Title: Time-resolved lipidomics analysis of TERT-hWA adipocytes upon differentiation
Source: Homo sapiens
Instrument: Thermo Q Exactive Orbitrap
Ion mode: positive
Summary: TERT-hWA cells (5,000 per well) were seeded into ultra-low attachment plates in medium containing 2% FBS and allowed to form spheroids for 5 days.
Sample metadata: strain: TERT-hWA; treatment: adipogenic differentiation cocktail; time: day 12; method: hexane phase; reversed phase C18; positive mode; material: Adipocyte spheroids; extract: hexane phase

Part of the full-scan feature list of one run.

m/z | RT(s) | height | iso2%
533.4567 | 688 | 3.6e4 | -
260.1941 | 688 | 3.3e4 | -
793.5092 | 691 | 2.4e5 | -
788.5541 | 691 | 2.0e5 | -
816.5854 | 691 | 9.5e4 | -
767.5817 | 691 | 7.5e4 | -
280.2122 | 691 | 4.4e4 | -
402.3584 | 691 | 3.7e4 | -
399.1785 | 691 | 3.3e4 | -
541.4509 | 691 | 3.1e4 | -
311.1469 | 691 | 3.0e4 | -
650.5366 | 693 | 2.2e5 | -
715.4731 | 693 | 2.2e5 | -
634.5415 | 693 | 1.6e5 | -
655.4929 | 693 | 1.4e5 | -
760.5311 | 693 | 1.2e5 | -
662.5726 | 693 | 9.1e4 | -
678.5677 | 693 | 8.4e4 | -
671.4652 | 693 | 7.5e4 | -
640.5003 | 693 | 5.3e4 | -
762.6259 | 693 | 5.2e4 | -
809.4836 | 693 | 5.0e4 | -
283.1512 | 693 | 3.4e4 | -
373.1398 | 693 | 3.3e4 | -
385.2351 | 693 | 3.2e4 | -
771.5259 | 696 | 5.4e4 | -
334.8371 | 696 | 4.0e4 | -
284.1862 | 696 | 3.7e4 | -
416.8132 | 696 | 2.6e4 | -
799.5280 | 699 | 1.1e5 | -
794.5721 | 699 | 7.8e4 | -
822.6041 | 699 | 7.1e4 | -
546.4893 | 699 | 5.0e4 | -
378.3582 | 699 | 4.7e4 | -
687.5182 | 699 | 4.4e4 | -
285.2983 | 699 | 4.1e4 | -
529.4626 | 699 | 3.7e4 | -
455.3140 | 699 | 3.6e4 | -
676.5516 | 701 | 7.6e4 | -
352.1030 | 701 | 3.7e4 | -
